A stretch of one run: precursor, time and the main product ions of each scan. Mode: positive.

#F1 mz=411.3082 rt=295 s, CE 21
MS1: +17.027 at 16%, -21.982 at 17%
58.037 (91)
77.878 (88)
87.006 (101)
226.818 (104)
411.308 (10000)

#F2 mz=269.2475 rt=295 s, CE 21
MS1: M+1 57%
69.031 (946)
100.935 (914)
121.101 (984)
139.003 (1353)
157.013 (1482)
219.211 (3411)
237.221 (3115)
269.247 (10000)

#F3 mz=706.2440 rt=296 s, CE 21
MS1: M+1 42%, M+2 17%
203.085 (10000)
410.934 (3813)
424.951 (5547)
438.967 (3376)
456.975 (3657)
470.992 (2324)
481.013 (3093)
555.085 (3816)
583.116 (4976)
706.245 (2725)

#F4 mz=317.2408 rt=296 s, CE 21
81.096 (1559)
102.128 (7002)
172.168 (1472)
173.035 (1443)
203.085 (10000)

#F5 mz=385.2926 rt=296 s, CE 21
60.063 (551)
87.989 (590)
251.748 (542)
313.218 (532)
324.328 (566)
367.336 (1335)
385.293 (10000)

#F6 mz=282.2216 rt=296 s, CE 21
202.065 (495)
240.065 (274)
245.920 (238)
282.222 (10000)

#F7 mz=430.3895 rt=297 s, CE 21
60.936 (700)
64.028 (656)
98.984 (1078)
100.124 (719)
158.964 (5703)
286.695 (769)
311.294 (5986)
360.027 (712)
403.844 (652)
430.389 (10000)

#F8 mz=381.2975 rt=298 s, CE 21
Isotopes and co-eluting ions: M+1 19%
74.044 (99)
188.824 (108)
260.715 (108)
273.052 (95)
367.155 (106)
381.298 (10000)

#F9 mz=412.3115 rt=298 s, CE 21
167.044 (277)
189.015 (298)
203.086 (1384)
301.141 (1489)
313.084 (290)
376.318 (415)
412.312 (10000)

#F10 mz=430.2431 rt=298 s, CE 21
62.014 (1057)
64.088 (1122)
86.928 (1130)
98.984 (1268)
102.877 (1051)
158.964 (9893)
311.294 (9201)
321.057 (1260)
372.289 (1057)
430.242 (10000)

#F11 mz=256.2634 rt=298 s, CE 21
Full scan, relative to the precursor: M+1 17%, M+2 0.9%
194.010 (52)
256.263 (10000)

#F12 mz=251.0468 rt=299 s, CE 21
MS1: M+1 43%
96.107 (212)
203.085 (1228)
206.116 (241)
208.152 (226)
222.037 (222)
251.047 (10000)

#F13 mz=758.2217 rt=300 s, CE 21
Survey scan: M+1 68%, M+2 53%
149.045 (3877)
281.052 (5439)
282.051 (4937)
299.062 (10000)
300.062 (5229)
355.070 (5020)
359.030 (4163)
360.028 (3330)
416.037 (4507)
504.109 (4868)

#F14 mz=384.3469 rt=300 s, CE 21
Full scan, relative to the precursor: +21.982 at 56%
64.039 (1941)
149.132 (2106)
248.189 (1985)
338.342 (10000)

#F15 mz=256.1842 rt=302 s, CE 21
256.046 (100)
256.185 (522)
256.263 (10000)

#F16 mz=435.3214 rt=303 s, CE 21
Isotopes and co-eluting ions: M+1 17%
50.936 (9679)
67.890 (8950)
160.925 (8800)
177.832 (10000)
256.314 (9564)
308.334 (8843)
362.262 (9257)

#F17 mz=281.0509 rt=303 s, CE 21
51.911 (983)
82.890 (967)
103.999 (923)
116.049 (1153)
133.020 (870)
234.933 (1097)
270.070 (939)
281.051 (10000)

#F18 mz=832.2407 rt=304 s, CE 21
89.060 (778)
221.084 (1130)
239.096 (761)
281.052 (920)
299.062 (2529)
355.069 (5171)
359.029 (1221)
396.011 (743)
429.088 (1051)
832.239 (10000)

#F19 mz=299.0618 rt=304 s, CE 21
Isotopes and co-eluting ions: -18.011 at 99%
52.932 (1214)
97.880 (977)
119.042 (1090)
258.285 (1111)
278.041 (1070)
281.052 (2725)
299.062 (10000)

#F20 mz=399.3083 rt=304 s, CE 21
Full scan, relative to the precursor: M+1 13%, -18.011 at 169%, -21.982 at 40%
54.056 (128)
199.073 (155)
239.837 (147)
385.853 (112)
399.308 (10000)

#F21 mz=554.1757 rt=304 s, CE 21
120.966 (1959)
122.006 (482)
128.910 (526)
133.086 (735)
164.008 (4421)
166.156 (466)
233.808 (496)
391.321 (3503)
413.303 (1495)
511.278 (10000)

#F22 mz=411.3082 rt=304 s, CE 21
135.963 (162)
210.149 (154)
242.811 (161)
268.828 (157)
277.061 (159)
303.100 (142)
411.308 (10000)

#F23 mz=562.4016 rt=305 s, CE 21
88.112 (10000)
93.858 (502)
184.074 (980)
269.947 (545)
562.401 (3420)

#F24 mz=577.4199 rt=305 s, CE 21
102.128 (10000)
103.131 (1697)
108.916 (1298)
120.957 (1276)
191.843 (1490)
372.686 (1359)
462.558 (1322)
546.515 (1495)
574.735 (1352)
577.422 (2952)

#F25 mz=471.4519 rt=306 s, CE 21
53.931 (3208)
88.112 (10000)
184.168 (3896)
290.683 (3669)
299.112 (3486)

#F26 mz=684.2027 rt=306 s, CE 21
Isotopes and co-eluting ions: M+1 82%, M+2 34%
73.047 (871)
221.084 (1299)
225.043 (682)
281.053 (464)
341.018 (1807)
355.070 (3013)
359.028 (3054)
429.088 (3508)
569.400 (487)
684.203 (10000)

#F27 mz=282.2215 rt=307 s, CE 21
50.902 (211)
57.044 (198)
226.738 (239)
282.222 (10000)

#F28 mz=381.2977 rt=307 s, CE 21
53.005 (356)
94.440 (329)
100.311 (332)
101.483 (362)
104.259 (376)
173.297 (355)
198.454 (349)
260.393 (343)
381.298 (10000)

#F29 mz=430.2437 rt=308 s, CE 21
64.978 (2344)
97.918 (1046)
98.984 (1477)
140.880 (1086)
158.964 (7167)
196.840 (1103)
311.294 (7525)
356.422 (1087)
385.725 (1102)
430.242 (10000)

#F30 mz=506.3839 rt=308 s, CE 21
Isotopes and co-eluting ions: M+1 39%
61.932 (3894)
104.107 (10000)
111.000 (3532)
147.947 (3701)
152.007 (3902)
184.073 (4709)
216.792 (3539)
278.719 (3855)
438.745 (3758)
463.270 (9117)

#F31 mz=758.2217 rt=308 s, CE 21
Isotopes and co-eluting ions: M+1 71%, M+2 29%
149.045 (1010)
184.073 (765)
281.051 (1355)
299.062 (2659)
355.068 (1327)
359.028 (1172)
415.035 (1256)
429.087 (821)
503.106 (737)
758.221 (10000)

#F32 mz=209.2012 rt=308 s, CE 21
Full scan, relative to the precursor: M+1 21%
119.993 (54)
149.023 (399)
167.034 (83)
209.201 (10000)

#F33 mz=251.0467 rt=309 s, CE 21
59.073 (207)
98.984 (345)
108.956 (185)
121.075 (201)
229.159 (205)
251.047 (10000)

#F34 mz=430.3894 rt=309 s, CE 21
76.987 (767)
98.984 (1031)
158.964 (7017)
203.085 (5210)
212.975 (734)
311.294 (5444)
320.918 (774)
360.029 (843)
362.107 (815)
430.389 (10000)

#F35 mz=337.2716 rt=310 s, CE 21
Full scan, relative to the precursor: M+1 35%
151.025 (248)
337.272 (10000)

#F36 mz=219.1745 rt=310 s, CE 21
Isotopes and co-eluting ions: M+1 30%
59.914 (133)
99.859 (106)
177.091 (166)
202.089 (251)
219.174 (10000)

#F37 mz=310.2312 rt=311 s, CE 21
78.087 (445)
125.107 (1896)
164.079 (387)
207.186 (4358)
310.231 (10000)

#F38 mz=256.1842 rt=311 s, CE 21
88.076 (802)
194.009 (869)
256.184 (10000)

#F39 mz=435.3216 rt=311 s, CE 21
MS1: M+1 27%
91.073 (5654)
109.883 (7017)
156.203 (5424)
202.089 (10000)
297.302 (5181)

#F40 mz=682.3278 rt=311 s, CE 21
104.107 (4292)
108.145 (896)
463.805 (1038)
487.279 (5239)
546.353 (10000)
602.780 (840)
682.327 (4065)

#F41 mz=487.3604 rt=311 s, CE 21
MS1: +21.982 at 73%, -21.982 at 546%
54.071 (222)
95.894 (263)
100.135 (264)
193.144 (242)
487.360 (10000)

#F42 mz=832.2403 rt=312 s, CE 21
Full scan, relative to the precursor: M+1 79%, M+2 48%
184.073 (660)
221.085 (917)
225.042 (644)
239.095 (726)
281.051 (716)
299.062 (1510)
355.070 (5278)
415.037 (1068)
717.832 (688)
832.239 (10000)

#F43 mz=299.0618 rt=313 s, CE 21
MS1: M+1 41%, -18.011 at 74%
59.906 (2028)
152.011 (2561)
281.051 (5137)
282.280 (2559)
299.062 (10000)

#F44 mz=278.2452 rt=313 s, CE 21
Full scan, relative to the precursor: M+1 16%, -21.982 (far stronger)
57.070 (234)
129.907 (150)
133.144 (124)
149.023 (2534)
167.034 (1065)
278.245 (10000)

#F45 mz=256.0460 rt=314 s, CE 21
88.076 (4790)
194.009 (5292)
256.046 (10000)

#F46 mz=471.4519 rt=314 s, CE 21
83.898 (1937)
88.112 (10000)
131.095 (1992)
273.763 (1884)
378.950 (2019)
414.048 (2008)

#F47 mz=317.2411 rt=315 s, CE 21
102.128 (10000)
163.055 (1863)
241.765 (1932)
265.294 (1931)
272.876 (1981)
285.299 (2347)
291.818 (1873)
296.148 (2085)
299.162 (4277)

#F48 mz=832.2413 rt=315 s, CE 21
89.060 (3467)
142.032 (3716)
158.964 (3467)
281.052 (3281)
299.062 (4507)
355.070 (10000)
356.070 (5435)
357.067 (7705)
415.037 (3984)
738.785 (3386)

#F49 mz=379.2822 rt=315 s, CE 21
58.043 (349)
71.961 (321)
80.104 (374)
105.143 (394)
177.166 (331)
243.250 (363)
310.156 (395)
327.101 (325)
379.282 (10000)

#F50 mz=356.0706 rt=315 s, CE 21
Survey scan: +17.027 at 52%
73.047 (1589)
79.057 (437)
90.977 (656)
126.990 (434)
158.964 (755)
202.096 (679)
220.934 (748)
248.205 (509)
286.009 (1553)
356.070 (10000)

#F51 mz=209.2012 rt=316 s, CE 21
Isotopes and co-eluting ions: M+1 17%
51.875 (10000)
67.512 (8315)
123.405 (9482)
126.345 (8457)

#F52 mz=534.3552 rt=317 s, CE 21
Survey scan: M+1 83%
98.083 (453)
268.018 (403)
356.821 (484)
393.337 (10000)
534.354 (3955)

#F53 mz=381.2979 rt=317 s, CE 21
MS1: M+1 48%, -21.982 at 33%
101.041 (388)
190.915 (396)
315.327 (344)
337.977 (278)
381.298 (10000)

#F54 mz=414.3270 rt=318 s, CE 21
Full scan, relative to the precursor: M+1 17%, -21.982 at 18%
301.141 (109)
302.145 (203)
414.327 (10000)

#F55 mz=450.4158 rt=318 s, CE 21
60.081 (10000)
149.023 (393)
203.085 (364)
391.285 (482)
450.415 (665)

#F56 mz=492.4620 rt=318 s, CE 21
85.101 (536)
102.128 (10000)
492.462 (269)

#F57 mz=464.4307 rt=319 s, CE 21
74.096 (10000)
464.431 (576)

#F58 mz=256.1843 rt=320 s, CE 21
88.076 (921)
194.009 (857)
256.184 (10000)

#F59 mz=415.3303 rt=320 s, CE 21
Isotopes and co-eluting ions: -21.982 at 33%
57.008 (84)
80.948 (315)
105.109 (91)
117.904 (88)
181.224 (82)
303.147 (122)
306.760 (86)
357.439 (87)
401.671 (91)
415.330 (10000)

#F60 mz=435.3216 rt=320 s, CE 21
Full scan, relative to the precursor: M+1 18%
103.082 (6061)
133.086 (10000)
143.145 (6196)
239.148 (7308)

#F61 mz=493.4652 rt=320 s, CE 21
85.101 (488)
102.128 (10000)
103.131 (2646)
158.964 (614)
493.465 (437)

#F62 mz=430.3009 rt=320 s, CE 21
60.081 (923)
106.121 (703)
119.140 (771)
158.964 (5952)
311.294 (1058)
322.863 (707)
350.724 (696)
360.029 (1938)
409.866 (695)
430.300 (10000)

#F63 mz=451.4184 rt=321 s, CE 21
60.081 (10000)
61.084 (1179)
149.023 (345)
202.066 (233)
392.288 (534)
451.420 (1072)

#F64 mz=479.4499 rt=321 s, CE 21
71.086 (359)
88.112 (10000)
89.115 (2059)
103.051 (252)
203.085 (1639)
260.066 (292)
313.741 (252)
418.266 (326)
479.449 (754)

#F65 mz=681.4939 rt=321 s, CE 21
177.112 (795)
202.065 (541)
207.871 (356)
221.139 (596)
252.066 (389)
352.881 (363)
354.861 (353)
439.741 (341)
546.351 (370)
681.495 (10000)

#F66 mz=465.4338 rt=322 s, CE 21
57.070 (290)
70.942 (256)
74.096 (10000)
75.100 (1748)
75.933 (256)
103.999 (258)
149.024 (334)
392.289 (312)
403.395 (305)
465.435 (297)

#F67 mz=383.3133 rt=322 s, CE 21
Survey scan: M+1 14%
59.061 (86)
105.117 (88)
266.538 (119)
383.313 (10000)

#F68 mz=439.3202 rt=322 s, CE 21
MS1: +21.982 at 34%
52.083 (478)
58.046 (530)
113.012 (571)
116.022 (560)
149.921 (494)
269.731 (562)
313.705 (545)
346.069 (536)
353.245 (901)
439.320 (10000)

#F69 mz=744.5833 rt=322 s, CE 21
89.060 (2649)
107.870 (1447)
133.086 (2500)
146.009 (1290)
177.003 (1536)
184.073 (2395)
221.195 (1201)
269.291 (1191)
744.585 (10000)

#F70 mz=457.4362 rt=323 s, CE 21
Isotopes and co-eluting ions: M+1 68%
74.096 (10000)
124.857 (1656)
164.966 (1633)
202.066 (2864)
259.269 (1937)
283.877 (1687)
378.092 (1794)
429.756 (1721)
439.320 (2223)
457.440 (2153)

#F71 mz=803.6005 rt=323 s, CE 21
106.955 (223)
136.913 (233)
280.106 (231)
399.396 (220)
403.331 (264)
413.266 (10000)
414.270 (389)
508.198 (232)
574.167 (250)
758.840 (245)

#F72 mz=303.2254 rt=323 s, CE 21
90.115 (1613)
102.128 (10000)
104.058 (2003)
106.100 (1474)
144.190 (1917)
169.892 (1517)
206.769 (1703)
256.221 (1511)
257.042 (1781)
301.348 (1801)

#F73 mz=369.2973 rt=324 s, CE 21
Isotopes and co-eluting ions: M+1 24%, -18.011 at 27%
97.039 (131)
161.125 (129)
249.191 (136)
268.300 (136)
300.823 (154)
301.844 (139)
327.081 (172)
369.298 (10000)

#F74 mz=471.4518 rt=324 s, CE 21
52.022 (2355)
61.889 (2737)
72.065 (2433)
85.924 (2234)
88.112 (10000)
97.858 (2139)
103.032 (2441)
111.042 (2395)
413.324 (2559)

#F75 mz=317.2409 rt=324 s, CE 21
67.938 (1971)
95.917 (2203)
102.128 (10000)
212.042 (2191)
285.298 (4111)

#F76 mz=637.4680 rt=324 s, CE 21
133.086 (2450)
177.112 (1547)
221.139 (1082)
265.164 (560)
396.862 (581)
436.317 (517)
455.515 (521)
628.950 (849)
631.940 (519)
637.469 (10000)

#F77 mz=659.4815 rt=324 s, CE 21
139.847 (613)
144.944 (606)
177.112 (1743)
273.706 (602)
278.322 (585)
659.481 (10000)

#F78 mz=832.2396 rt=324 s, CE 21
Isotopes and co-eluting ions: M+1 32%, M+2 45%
184.074 (755)
221.085 (862)
281.051 (1097)
299.062 (1514)
355.069 (4990)
359.029 (720)
407.369 (657)
415.038 (1187)
675.057 (661)
832.238 (10000)

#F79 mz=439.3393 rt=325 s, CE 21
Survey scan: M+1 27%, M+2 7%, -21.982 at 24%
439.339 (10000)

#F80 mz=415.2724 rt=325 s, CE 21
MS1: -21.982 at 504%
50.032 (392)
52.955 (307)
70.006 (315)
80.948 (787)
119.086 (966)
159.016 (405)
302.145 (520)
324.324 (327)
415.273 (10000)

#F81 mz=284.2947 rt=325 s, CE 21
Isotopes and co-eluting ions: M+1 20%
203.085 (76)
284.295 (10000)

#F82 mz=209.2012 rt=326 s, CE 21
68.091 (50)
149.023 (444)
167.034 (56)
202.065 (72)
209.201 (10000)

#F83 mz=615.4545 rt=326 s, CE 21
133.086 (3906)
177.112 (2189)
243.152 (733)
250.990 (630)
323.897 (628)
326.296 (602)
375.382 (575)
385.367 (764)
439.918 (642)
615.456 (10000)

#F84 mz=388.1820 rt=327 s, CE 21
89.060 (1357)
116.119 (1109)
144.947 (1273)
237.080 (1233)
269.857 (1193)
311.098 (10000)

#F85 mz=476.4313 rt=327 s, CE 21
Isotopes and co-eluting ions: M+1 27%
59.010 (662)
60.081 (10000)
79.990 (650)
158.964 (912)
164.897 (710)
242.169 (627)
242.881 (605)
244.789 (724)
457.128 (715)
476.432 (3130)

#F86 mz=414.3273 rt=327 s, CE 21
80.948 (707)
119.086 (357)
171.005 (475)
189.016 (621)
301.141 (1961)
302.144 (3293)
414.322 (10000)

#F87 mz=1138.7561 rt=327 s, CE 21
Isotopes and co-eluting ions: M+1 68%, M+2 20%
219.174 (614)
563.227 (4062)
619.290 (2469)
675.352 (2578)
729.290 (1937)
731.414 (3250)
785.353 (620)
787.478 (1200)
843.541 (953)
1138.754 (10000)

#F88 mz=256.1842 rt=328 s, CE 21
194.009 (809)
256.184 (10000)

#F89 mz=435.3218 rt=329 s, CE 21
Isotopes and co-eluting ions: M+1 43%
81.102 (627)
112.050 (739)
118.844 (701)
133.011 (715)
163.061 (1318)
237.080 (4927)
238.080 (6353)
386.117 (2064)
387.114 (875)
435.325 (10000)

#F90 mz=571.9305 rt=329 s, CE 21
133.086 (4728)
141.110 (766)
141.117 (891)
177.112 (2576)
221.139 (978)
272.171 (821)
485.906 (790)
539.591 (855)
562.914 (1261)
571.930 (10000)

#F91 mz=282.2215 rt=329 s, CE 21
136.931 (201)
247.242 (380)
282.222 (10000)

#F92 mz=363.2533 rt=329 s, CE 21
149.023 (6235)
158.964 (10000)
200.851 (833)
200.863 (894)
218.886 (880)
226.952 (2026)
253.296 (880)
320.009 (907)
346.959 (849)
350.152 (1020)

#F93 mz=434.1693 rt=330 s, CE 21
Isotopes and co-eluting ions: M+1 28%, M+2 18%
163.060 (741)
181.071 (303)
237.079 (10000)
385.117 (1840)
417.143 (293)
434.169 (1230)

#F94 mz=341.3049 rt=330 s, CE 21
57.070 (1043)
71.086 (1022)
88.982 (664)
114.995 (578)
123.106 (699)
158.964 (890)
167.801 (568)
168.000 (626)
219.994 (619)
341.302 (10000)

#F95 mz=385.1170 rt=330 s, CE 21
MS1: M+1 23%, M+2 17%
149.045 (318)
163.060 (7393)
167.055 (338)
181.071 (8403)
237.079 (551)
281.051 (967)
297.046 (240)
299.062 (3052)
338.342 (333)
385.117 (10000)

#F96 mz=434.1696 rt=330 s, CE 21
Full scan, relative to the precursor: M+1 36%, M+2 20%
50.987 (294)
163.060 (584)
189.890 (291)
203.085 (1278)
226.063 (275)
237.079 (9512)
238.080 (10000)
239.077 (808)
386.118 (4060)
418.143 (483)

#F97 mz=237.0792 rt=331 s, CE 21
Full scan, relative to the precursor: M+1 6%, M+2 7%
131.086 (4309)
132.089 (6206)
185.149 (1921)
203.085 (10000)
237.079 (2274)

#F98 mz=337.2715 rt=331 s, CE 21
77.070 (159)
109.101 (156)
131.893 (172)
256.263 (295)
269.755 (145)
296.023 (142)
303.303 (144)
320.085 (150)
321.314 (198)
337.272 (10000)

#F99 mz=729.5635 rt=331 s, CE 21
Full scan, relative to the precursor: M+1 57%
339.287 (598)
413.266 (10000)
414.270 (293)
608.204 (231)
624.897 (251)

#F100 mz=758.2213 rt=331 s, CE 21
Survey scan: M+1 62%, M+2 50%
149.045 (964)
184.074 (814)
281.051 (1476)
299.062 (2437)
355.070 (1327)
359.029 (1613)
415.038 (1357)
429.088 (1116)
503.107 (1356)
758.222 (10000)

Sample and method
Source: Homo sapiens; human cytomegalovirus
MS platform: Thermo Orbitrap Exploris 240
This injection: dose: 100 ug/mL; material: cultured primary fibroblast cells; treatment: HCMV infection with phosphonoacetic acid; method: positive mode, reversed phase C18; strain: primary human foreskin fibroblasts (HFF); time: 72 hours post infection
Study: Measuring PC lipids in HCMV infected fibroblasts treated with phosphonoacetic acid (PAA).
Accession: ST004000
